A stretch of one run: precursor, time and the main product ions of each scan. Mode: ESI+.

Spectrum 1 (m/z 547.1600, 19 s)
mz: [85.0285, 148.0604, 173.0122, 185.0118, 203.0226, 293.0536, 294.0553, 311.0641, 312.0670, 547.1541]
intensity: [87, 144, 85, 71, 76, 739, 68, 1000, 117, 339]

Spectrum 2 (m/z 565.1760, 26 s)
mz: [136.0617, 159.0278, 160.0310, 209.0560, 275.0748, 276.0774, 313.0886, 314.0917, 565.1723]
intensity: [20, 533, 24, 10, 169, 13, 1000, 125, 60]

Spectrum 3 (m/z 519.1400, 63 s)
mz: [73.0472, 91.0573, 149.0450, 166.1859, 167.0557, 281.0506, 290.0256, 299.0607, 300.0609, 344.9774]
intensity: [55, 272, 89, 64, 284, 127, 55, 1000, 133, 101]

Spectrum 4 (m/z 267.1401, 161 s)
mz: [107.0491, 121.0648, 133.0648, 135.0806, 147.0806, 173.0962, 207.1016, 245.0699, 249.1114, 267.1398]
intensity: [239, 317, 281, 159, 578, 1000, 803, 139, 134, 202]

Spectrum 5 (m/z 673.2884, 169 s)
mz: [86.0966, 89.0596, 180.1017, 285.1589, 343.1654, 344.1732, 345.1776, 469.2571, 548.2021, 673.2886]
intensity: [53, 38, 41, 67, 338, 1000, 178, 70, 40, 139]

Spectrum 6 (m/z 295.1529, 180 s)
mz: [81.0701, 175.1123, 185.1326, 203.1436, 213.1277, 231.1380, 232.1412, 249.1492, 259.1328, 295.1505]
intensity: [141, 145, 140, 314, 185, 889, 142, 169, 235, 1000]

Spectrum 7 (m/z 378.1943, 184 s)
mz: [119.0856, 133.1012, 145.1013, 159.1170, 215.1797, 216.1831, 261.1848, 297.1513, 298.1546, 343.1576]
intensity: [18, 75, 39, 34, 1000, 188, 44, 189, 36, 55]

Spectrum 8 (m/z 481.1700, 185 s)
mz: [121.0646, 335.1530, 353.1642, 354.1686, 373.1356, 391.1484, 399.1162, 417.1255, 427.2849, 435.1362]
intensity: [297, 452, 1000, 182, 387, 151, 180, 592, 145, 449]

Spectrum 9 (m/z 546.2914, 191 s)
mz: [70.0655, 83.0492, 86.0967, 150.0776, 174.0778, 192.0878, 284.1869, 302.1969, 303.2000, 546.2885]
intensity: [25, 43, 25, 59, 76, 97, 112, 1000, 158, 285]

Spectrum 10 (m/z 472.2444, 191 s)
mz: [124.0756, 166.0865, 168.0656, 180.1019, 181.1054, 303.1696, 304.1727, 347.1604, 348.1640, 472.2455]
intensity: [51, 17, 60, 1000, 93, 322, 68, 303, 57, 48]

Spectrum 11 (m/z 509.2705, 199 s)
mz: [126.0914, 144.0807, 168.1019, 173.1325, 180.1019, 181.1052, 206.0814, 217.0975, 293.1863, 305.1849]
intensity: [35, 277, 139, 15, 1000, 99, 36, 103, 62, 89]

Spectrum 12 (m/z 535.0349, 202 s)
mz: [144.0844, 188.0741, 293.9575, 299.0608, 301.9799, 302.9878, 303.9897, 347.9688, 348.9763, 535.0358]
intensity: [116, 1000, 198, 97, 247, 821, 134, 144, 507, 230]

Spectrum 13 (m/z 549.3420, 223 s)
mz: [227.1543, 285.1588, 299.1747, 300.1822, 301.1861, 424.2596, 425.2667, 426.2712, 481.2446, 549.3413]
intensity: [24, 18, 413, 1000, 188, 79, 125, 35, 19, 389]

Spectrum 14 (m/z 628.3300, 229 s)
mz: [137.0595, 150.0776, 174.0777, 180.1020, 192.0879, 284.1858, 302.1971, 303.1994, 305.1844, 628.3354]
intensity: [41, 46, 202, 404, 118, 209, 1000, 193, 48, 288]

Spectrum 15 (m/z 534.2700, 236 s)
mz: [362.2331, 411.2211, 429.2304, 447.2419, 448.2465, 465.2520, 466.2549, 493.2447, 511.2576, 512.2615]
intensity: [117, 229, 307, 931, 241, 1000, 271, 191, 470, 116]

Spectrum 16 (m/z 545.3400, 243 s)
mz: [101.0246, 121.0646, 140.0681, 478.2366, 480.2357, 496.2488, 504.2449, 504.3124, 505.3147, 545.3480]
intensity: [32, 115, 156, 41, 56, 39, 43, 782, 279, 1000]

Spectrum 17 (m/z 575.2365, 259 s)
mz: [83.0856, 126.0913, 270.0761, 304.1170, 312.0854, 330.0970, 331.0988, 450.1546, 451.1581, 575.2363]
intensity: [76, 64, 46, 45, 96, 632, 124, 1000, 241, 185]

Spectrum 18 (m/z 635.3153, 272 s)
mz: [140.0681, 224.0594, 331.1377, 343.1423, 349.1435, 350.1467, 367.1543, 456.2210, 510.2273, 635.3165]
intensity: [96, 162, 251, 150, 1000, 150, 334, 106, 235, 168]

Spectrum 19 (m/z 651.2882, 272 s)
mz: [140.0683, 180.1020, 333.1269, 347.1045, 359.1050, 365.1162, 366.1198, 472.1895, 526.1974, 651.2842]
intensity: [98, 498, 101, 199, 205, 1000, 179, 117, 80, 196]

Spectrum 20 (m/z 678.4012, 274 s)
mz: [109.1014, 189.0911, 203.1066, 204.1102, 239.1800, 285.1844, 286.1877, 331.1891, 348.2171, 349.2203]
intensity: [41, 29, 173, 21, 22, 519, 96, 47, 1000, 171]

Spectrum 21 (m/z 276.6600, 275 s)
mz: [56.9652, 85.0649, 196.0931, 206.1140, 215.1194, 224.1246, 225.1314, 233.1299, 236.1340, 245.1393]
intensity: [110, 79, 56, 92, 530, 749, 89, 1000, 57, 109]

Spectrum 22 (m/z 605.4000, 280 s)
mz: [87.0441, 121.0646, 140.0682, 163.0755, 177.1272, 178.1304, 207.1015, 208.1051, 263.1644, 264.1674]
intensity: [534, 211, 405, 184, 1000, 159, 612, 61, 604, 133]

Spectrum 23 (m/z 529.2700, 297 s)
mz: [140.0681, 255.2101, 404.1851, 409.1814, 411.1978, 412.2013, 429.2085, 430.2118, 447.2185, 465.2298]
intensity: [609, 100, 113, 161, 1000, 299, 805, 240, 344, 128]

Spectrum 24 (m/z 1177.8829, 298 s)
mz: [135.1167, 195.1377, 215.1793, 221.1537, 243.2104, 321.2574, 339.2681, 357.2788, 358.2820, 375.2892]
intensity: [37, 39, 46, 38, 33, 37, 112, 1000, 193, 67]

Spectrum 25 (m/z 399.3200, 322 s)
mz: [81.0700, 95.0855, 109.1012, 121.1011, 135.1167, 147.1167, 149.1325, 161.1325, 215.1794, 399.3256]
intensity: [361, 391, 329, 251, 300, 231, 260, 219, 247, 1000]

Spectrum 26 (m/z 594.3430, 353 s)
mz: [73.0287, 89.0598, 180.1005, 309.3256, 310.3085, 311.3133, 327.3356, 328.3385, 469.3279, 470.3312]
intensity: [33, 67, 36, 355, 1000, 289, 230, 38, 286, 75]

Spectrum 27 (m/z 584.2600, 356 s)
mz: [89.0599, 227.1178, 271.1075, 282.2763, 283.2811, 286.1309, 287.1343, 299.1384, 300.1413, 584.2630]
intensity: [45, 45, 41, 138, 103, 232, 42, 1000, 100, 49]

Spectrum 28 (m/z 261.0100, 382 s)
mz: [64.9796, 147.9193, 152.9846, 170.9944, 176.0004, 194.0110, 195.0155, 238.0005]
intensity: [45, 53, 67, 165, 500, 1000, 54, 311]

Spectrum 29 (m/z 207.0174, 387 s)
mz: [59.0496, 73.0651, 115.9641, 133.9746, 149.0714, 156.9908, 165.1129, 165.9912, 166.0974, 184.0015]
intensity: [91, 395, 1000, 276, 59, 87, 139, 122, 74, 135]

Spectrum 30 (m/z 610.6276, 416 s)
mz: [91.0574, 281.2941, 282.2780, 299.0610, 299.3057, 309.3249, 310.3087, 327.3356, 355.0695, 565.5654]
intensity: [232, 284, 1000, 204, 317, 375, 837, 206, 220, 299]

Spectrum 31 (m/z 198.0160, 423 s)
mz: [74.0967, 74.9379, 83.0855, 100.0757, 115.9641, 116.9720, 133.9745, 156.9911, 158.1541, 180.1004]
intensity: [574, 46, 23, 176, 1000, 31, 374, 86, 162, 37]

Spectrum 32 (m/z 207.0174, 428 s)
mz: [59.0496, 73.0651, 115.9641, 124.0868, 133.9745, 149.0709, 165.1136, 165.9910, 166.0973, 184.0014]
intensity: [58, 387, 1000, 80, 342, 85, 199, 126, 122, 158]

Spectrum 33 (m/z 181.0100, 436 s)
mz: [73.0650, 98.9611, 114.9561, 116.9718, 117.0910, 117.9807, 125.9724, 139.9878, 140.9958, 148.9621]
intensity: [60, 82, 33, 1000, 48, 37, 43, 868, 156, 38]

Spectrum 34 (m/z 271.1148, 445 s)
mz: [64.9777, 90.9768, 135.0031, 146.1356, 162.9977, 169.8926, 184.8881, 225.1098, 271.1146]
intensity: [29, 97, 205, 27, 217, 30, 25, 49, 1000]

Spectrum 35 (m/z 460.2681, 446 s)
mz: [64.9776, 69.0338, 73.0286, 107.0857, 119.0856, 120.0890, 129.0546, 135.0804, 136.0833, 415.2120]
intensity: [20, 22, 17, 21, 1000, 109, 24, 300, 13, 53]

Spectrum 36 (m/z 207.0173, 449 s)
mz: [59.0498, 73.0651, 115.9642, 124.0871, 133.9750, 149.0599, 149.0713, 165.1135, 166.0978, 184.0013]
intensity: [180, 779, 1000, 189, 346, 366, 165, 488, 224, 150]

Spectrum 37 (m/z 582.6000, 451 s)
mz: [64.9778, 158.9643, 162.9981, 281.2947, 282.2781, 283.2819, 292.6769, 299.3052, 537.5334, 538.5365]
intensity: [99, 75, 75, 271, 1000, 221, 57, 389, 255, 72]

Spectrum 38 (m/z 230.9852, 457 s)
mz: [90.9768, 118.9494, 119.9572, 121.9730, 123.9724, 135.0030, 148.0869, 162.9980, 164.0014, 165.9623]
intensity: [549, 76, 64, 108, 75, 75, 35, 1000, 34, 190]

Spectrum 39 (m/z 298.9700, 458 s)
mz: [64.9778, 87.0439, 89.0599, 90.9768, 103.0388, 133.0858, 162.9979, 164.0015, 184.8887, 230.9851]
intensity: [25, 23, 56, 382, 26, 51, 1000, 68, 70, 101]

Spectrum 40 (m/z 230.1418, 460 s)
mz: [90.9767, 148.0868, 149.0822, 162.9978, 184.8891, 189.1140, 207.0016, 211.1262, 212.1288, 230.1401]
intensity: [481, 234, 82, 516, 228, 189, 112, 843, 162, 1000]

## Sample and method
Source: Rattus norvegicus
Instrument: Q Exactive
Material: feces
Title: ONR RatStudy
